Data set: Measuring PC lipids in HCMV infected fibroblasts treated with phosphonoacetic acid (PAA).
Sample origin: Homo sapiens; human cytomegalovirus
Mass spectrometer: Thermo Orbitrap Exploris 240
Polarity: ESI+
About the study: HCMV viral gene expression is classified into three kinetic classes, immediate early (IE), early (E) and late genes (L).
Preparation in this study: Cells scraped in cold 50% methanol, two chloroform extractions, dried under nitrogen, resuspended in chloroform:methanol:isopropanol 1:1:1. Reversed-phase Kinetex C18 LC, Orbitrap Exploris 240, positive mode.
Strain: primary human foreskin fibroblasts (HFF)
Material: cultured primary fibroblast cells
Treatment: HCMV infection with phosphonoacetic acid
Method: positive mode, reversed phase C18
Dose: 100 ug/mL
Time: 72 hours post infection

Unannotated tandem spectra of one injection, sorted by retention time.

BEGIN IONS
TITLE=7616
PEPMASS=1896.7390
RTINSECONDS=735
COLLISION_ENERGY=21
279.2296 149
332.1742 21
343.4789 24
369.1070 22
370.3561 24
410.6519 24
647.5729 999
648.5759 561
649.5786 33
829.7392 22
838.1388 24
910.0017 24
1272.1586 427
1273.1600 758
1274.1671 74
END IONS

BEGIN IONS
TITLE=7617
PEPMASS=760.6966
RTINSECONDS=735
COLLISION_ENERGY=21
114.9066 49
149.0448 49
184.0732 999
209.7778 51
239.0943 48
281.0518 84
283.0489 64
299.0618 147
300.0631 86
301.0591 78
359.0273 67
361.0283 58
415.0375 68
416.0362 56
417.0342 64
429.0866 81
432.2107 47
505.1036 83
760.6970 466
END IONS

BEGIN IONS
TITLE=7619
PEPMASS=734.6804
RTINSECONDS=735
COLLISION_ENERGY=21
114.9229 260
184.0734 999
304.0500 257
348.8693 260
603.6063 233
716.0110 258
734.6788 309
END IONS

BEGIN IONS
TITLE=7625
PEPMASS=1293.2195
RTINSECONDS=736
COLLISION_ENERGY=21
135.1169 28
147.1171 49
161.1326 42
243.2108 25
257.2269 20
369.3515 999
370.3545 35
642.6187 29
668.6333 170
END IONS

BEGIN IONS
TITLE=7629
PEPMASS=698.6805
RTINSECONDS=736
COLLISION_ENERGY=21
74.0965 999
82.0932 372
92.8689 301
105.8855 341
109.8900 316
221.0850 913
225.0435 655
239.0941 401
369.1222 540
370.2952 347
506.5379 343
526.8698 336
END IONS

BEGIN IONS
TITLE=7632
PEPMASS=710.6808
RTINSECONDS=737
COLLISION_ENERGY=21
123.0703 310
136.8260 333
153.9168 389
165.0105 382
201.7895 333
353.1787 377
710.6786 999
END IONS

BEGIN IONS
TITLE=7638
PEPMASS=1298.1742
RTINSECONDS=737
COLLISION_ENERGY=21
305.2455 79
647.5720 70
673.5891 999
674.5920 84
1298.1732 113
END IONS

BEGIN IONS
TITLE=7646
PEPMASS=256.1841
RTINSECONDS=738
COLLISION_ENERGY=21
125.1074 8
194.0093 57
256.1840 999
END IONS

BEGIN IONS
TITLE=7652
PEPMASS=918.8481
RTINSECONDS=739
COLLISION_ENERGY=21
918.8481 999
END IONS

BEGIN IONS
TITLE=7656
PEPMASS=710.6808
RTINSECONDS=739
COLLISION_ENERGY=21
88.1121 999
93.3965 239
101.7881 233
106.3920 216
106.8238 264
123.6502 250
139.5756 233
176.7448 216
228.0304 220
608.8602 255
END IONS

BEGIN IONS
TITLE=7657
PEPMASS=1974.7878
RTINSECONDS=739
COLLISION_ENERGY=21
305.2449 102
673.5889 999
674.5924 514
675.5945 22
1324.1893 124
1325.1931 267
1326.2012 24
END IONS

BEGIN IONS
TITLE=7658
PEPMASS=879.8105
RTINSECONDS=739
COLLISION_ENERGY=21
95.0855 30
96.0888 12
97.1012 12
109.1013 12
121.1011 15
123.1169 15
136.1203 10
247.2427 11
265.2528 15
266.2559 28
267.2588 9
551.4984 16
553.5085 11
576.5058 17
577.5156 78
578.5219 260
579.5253 461
580.5278 279
603.5351 15
604.5373 104
605.5411 226
606.5443 181
607.5581 28
608.5596 32
879.8118 999
END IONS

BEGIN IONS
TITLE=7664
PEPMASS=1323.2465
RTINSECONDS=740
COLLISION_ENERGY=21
305.2451 80
369.3511 38
370.3549 56
371.3578 34
673.5887 999
END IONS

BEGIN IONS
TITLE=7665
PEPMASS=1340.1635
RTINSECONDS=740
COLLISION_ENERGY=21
209.0635 24
369.4451 24
478.1860 24
555.0657 25
689.5631 999
690.5653 101
789.8834 28
864.1544 25
945.1513 38
1203.8805 31
END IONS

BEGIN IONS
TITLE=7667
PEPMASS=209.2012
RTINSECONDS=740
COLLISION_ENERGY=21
149.0234 52
167.0340 8
209.2011 999
END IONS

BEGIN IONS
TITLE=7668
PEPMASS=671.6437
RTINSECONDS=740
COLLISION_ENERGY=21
217.0006 167
314.7211 167
333.9375 181
369.3511 247
370.3537 844
371.3578 999
372.3618 553
624.7524 196
END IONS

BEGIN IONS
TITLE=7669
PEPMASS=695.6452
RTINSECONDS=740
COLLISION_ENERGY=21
88.0540 188
90.0853 177
102.1276 999
103.1310 316
123.1065 190
421.9425 189
619.0778 197
END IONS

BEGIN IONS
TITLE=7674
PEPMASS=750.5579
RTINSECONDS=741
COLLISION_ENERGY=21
88.1120 999
750.5572 577
END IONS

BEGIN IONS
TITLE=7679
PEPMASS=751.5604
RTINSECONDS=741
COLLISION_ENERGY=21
88.1121 999
89.1154 117
751.5615 594
END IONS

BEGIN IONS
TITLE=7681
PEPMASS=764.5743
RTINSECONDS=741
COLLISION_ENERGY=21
102.1276 999
764.5737 343
END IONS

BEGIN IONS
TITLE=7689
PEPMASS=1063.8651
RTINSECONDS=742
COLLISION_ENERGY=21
301.1415 32
413.2659 999
414.2676 22
667.9432 22
END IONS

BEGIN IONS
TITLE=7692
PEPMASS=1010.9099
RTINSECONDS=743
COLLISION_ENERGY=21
184.0735 38
294.2808 31
363.3186 33
453.7758 32
471.4833 34
503.0408 31
574.8581 34
648.4881 34
1010.9111 999
END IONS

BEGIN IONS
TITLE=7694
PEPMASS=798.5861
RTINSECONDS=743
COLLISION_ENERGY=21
102.1274 954
105.0561 767
204.0177 810
205.1420 851
499.6092 875
528.3909 999
END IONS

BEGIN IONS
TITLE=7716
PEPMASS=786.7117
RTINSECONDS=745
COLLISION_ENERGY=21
184.0731 999
238.7549 111
295.1716 131
329.8026 110
477.4903 129
507.1561 117
786.7103 524
END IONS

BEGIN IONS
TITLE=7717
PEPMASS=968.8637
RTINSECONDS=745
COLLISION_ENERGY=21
106.6574 23
178.2982 21
206.3961 21
288.5951 23
443.5753 22
559.4402 21
962.8243 26
968.8636 999
END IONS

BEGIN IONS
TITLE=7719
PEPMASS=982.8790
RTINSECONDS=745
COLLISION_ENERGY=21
109.9769 47
128.8761 48
218.8429 46
301.8520 45
328.1344 49
437.2229 47
982.8838 999
END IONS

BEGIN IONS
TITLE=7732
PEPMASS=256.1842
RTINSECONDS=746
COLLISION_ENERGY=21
88.0754 8
125.1072 7
194.0092 55
256.1840 999
END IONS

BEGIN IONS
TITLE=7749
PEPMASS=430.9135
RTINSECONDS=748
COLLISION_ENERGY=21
60.0809 39
64.9775 102
158.9641 999
430.9142 190
END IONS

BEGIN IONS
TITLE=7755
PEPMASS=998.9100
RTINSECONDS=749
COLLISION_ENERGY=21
249.0081 86
278.2514 84
289.1454 79
382.4226 87
707.7044 86
998.9111 999
END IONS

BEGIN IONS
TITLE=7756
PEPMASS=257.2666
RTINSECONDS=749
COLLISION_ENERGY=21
154.0490 8
195.0127 30
196.0054 16
257.2669 999
END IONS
